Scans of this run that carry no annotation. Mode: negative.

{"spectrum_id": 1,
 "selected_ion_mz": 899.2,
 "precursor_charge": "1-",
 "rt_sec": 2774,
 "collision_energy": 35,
 "ions": [[303.5, 10], [473.4, 11], [541.0, 13], [548.4, 9], [551.5, 15], [614.3, 8], [632.5, 13], [650.6, 8], [659.2, 7], [662.3, 18], [682.6, 10], [685.0, 21], [689.5, 20], [712.9, 8], [768.3, 10], [790.6, 9], [809.2, 9], [813.2, 7], [814.5, 11], [818.3, 18], [825.7, 11], [826.5, 10], [831.4, 28], [837.2, 13], [839.5, 23], [850.6, 15], [855.6, 30], [859.7, 13], [868.6, 19], [870.6, 14], [877.6, 54], [878.7, 8], [881.7, 100], [882.6, 94], [884.9, 14], [891.3, 10]]}

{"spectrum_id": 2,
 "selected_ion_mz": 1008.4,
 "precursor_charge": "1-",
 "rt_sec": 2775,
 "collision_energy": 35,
 "ions": [[515.2, 1], [715.4, 4], [891.5, 2], [948.6, 6], [960.6, 8], [972.6, 1], [978.5, 100], [989.9, 3], [990.5, 22]]}

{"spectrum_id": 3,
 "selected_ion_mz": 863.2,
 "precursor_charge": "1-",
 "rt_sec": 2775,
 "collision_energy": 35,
 "ions": [[275.1, 11], [333.2, 10], [411.4, 8], [430.4, 16], [431.4, 14], [432.2, 22], [573.2, 8], [645.7, 13], [646.7, 35], [653.4, 10], [663.5, 8], [669.2, 14], [694.3, 19], [711.4, 12], [743.2, 12], [747.4, 21], [748.5, 50], [769.5, 15], [772.2, 11], [780.4, 10], [782.3, 11], [783.5, 37], [787.6, 17], [788.9, 17], [800.3, 13], [814.2, 9], [818.5, 27], [820.4, 8], [822.3, 14], [828.5, 13], [831.3, 17], [832.4, 12], [840.6, 68], [844.4, 100], [845.3, 87], [846.6, 32]]}

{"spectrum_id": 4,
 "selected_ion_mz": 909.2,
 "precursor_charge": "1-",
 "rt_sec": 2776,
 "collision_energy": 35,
 "ions": [[329.5, 8], [363.5, 7], [389.2, 12], [456.4, 13], [563.4, 17], [592.2, 7], [609.8, 9], [698.7, 10], [740.1, 13], [762.0, 9], [788.5, 14], [797.4, 13], [805.4, 7], [813.3, 6], [829.4, 6], [835.0, 52], [837.5, 30], [845.1, 60], [847.5, 41], [853.2, 43], [861.1, 34], [862.0, 32], [867.5, 30], [872.6, 10], [875.7, 10], [878.9, 30], [879.8, 33], [880.6, 10], [885.3, 9], [886.5, 15], [889.0, 70], [892.2, 100], [893.2, 98], [896.0, 38], [896.7, 47], [901.9, 42]]}

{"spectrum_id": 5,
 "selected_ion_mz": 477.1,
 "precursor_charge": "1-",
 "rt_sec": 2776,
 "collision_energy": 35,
 "ions": [[269.2, 12], [270.1, 9], [271.1, 18], [431.2, 13], [432.3, 13], [433.2, 100], [460.8, 2]]}

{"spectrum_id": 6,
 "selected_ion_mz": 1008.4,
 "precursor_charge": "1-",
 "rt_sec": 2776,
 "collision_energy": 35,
 "ions": [[484.3, 1], [485.4, 2], [515.3, 1], [686.5, 1], [715.5, 3], [716.3, 2], [874.5, 1], [891.6, 1], [892.5, 2], [949.4, 6], [960.6, 3], [961.5, 10], [973.5, 2], [978.6, 32], [979.5, 100], [987.4, 2], [990.5, 9], [991.5, 25]]}

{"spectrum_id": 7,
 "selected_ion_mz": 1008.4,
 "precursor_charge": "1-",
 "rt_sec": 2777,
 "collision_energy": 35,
 "ions": [[484.3, 1], [515.4, 2], [685.4, 1], [715.5, 4], [891.5, 3], [942.4, 1], [948.4, 6], [960.5, 9], [972.5, 1], [978.5, 100], [990.4, 29]]}

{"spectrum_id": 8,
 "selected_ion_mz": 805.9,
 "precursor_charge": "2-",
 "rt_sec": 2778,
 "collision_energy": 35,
 "ions": [[672.5, 2], [739.5, 3], [748.4, 1], [757.6, 1], [766.0, 4], [770.3, 3], [775.0, 5], [779.2, 19], [788.0, 100], [789.0, 2], [796.9, 4], [1265.6, 1]]}

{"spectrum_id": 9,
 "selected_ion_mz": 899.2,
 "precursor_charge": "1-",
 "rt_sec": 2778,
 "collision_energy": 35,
 "ions": [[269.2, 26], [472.6, 9], [503.5, 13], [573.7, 13], [578.4, 18], [600.5, 15], [632.8, 16], [653.4, 30], [660.4, 11], [662.4, 15], [683.5, 51], [696.6, 14], [768.3, 14], [775.5, 9], [776.5, 19], [777.4, 11], [809.2, 9], [820.7, 16], [841.8, 23], [842.7, 10], [849.3, 20], [856.2, 18], [856.9, 31], [859.5, 9], [861.2, 20], [863.2, 21], [868.9, 51], [869.6, 54], [874.1, 18], [876.0, 35], [877.6, 83], [878.4, 15], [881.6, 100], [882.5, 62], [885.7, 36], [890.3, 24]]}

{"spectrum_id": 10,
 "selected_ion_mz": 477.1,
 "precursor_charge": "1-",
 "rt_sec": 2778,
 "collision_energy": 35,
 "ions": [[269.2, 9], [270.1, 10], [271.0, 15], [397.6, 1], [405.1, 3], [431.3, 8], [433.1, 100], [435.0, 1], [461.3, 3]]}

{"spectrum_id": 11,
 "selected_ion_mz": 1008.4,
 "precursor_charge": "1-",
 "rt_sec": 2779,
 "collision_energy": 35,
 "ions": [[484.3, 1], [485.4, 3], [497.4, 1], [515.4, 3], [516.3, 2], [715.4, 5], [716.4, 3], [873.6, 1], [874.5, 1], [891.5, 4], [892.6, 2], [910.7, 1], [948.5, 6], [949.5, 5], [960.5, 9], [961.5, 9], [972.4, 2], [973.3, 2], [978.5, 100], [979.5, 100], [990.4, 31], [991.5, 27]]}

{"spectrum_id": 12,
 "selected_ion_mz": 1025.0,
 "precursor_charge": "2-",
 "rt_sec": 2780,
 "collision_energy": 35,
 "ions": [[994.1, 3], [994.7, 1], [1003.3, 100]]}

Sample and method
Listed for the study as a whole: food metagenome, blank sample
Acquired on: LTQ-FT (Thermo Fisher Scientific)
Run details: food: Pork hum; organism: food metagenome
Project: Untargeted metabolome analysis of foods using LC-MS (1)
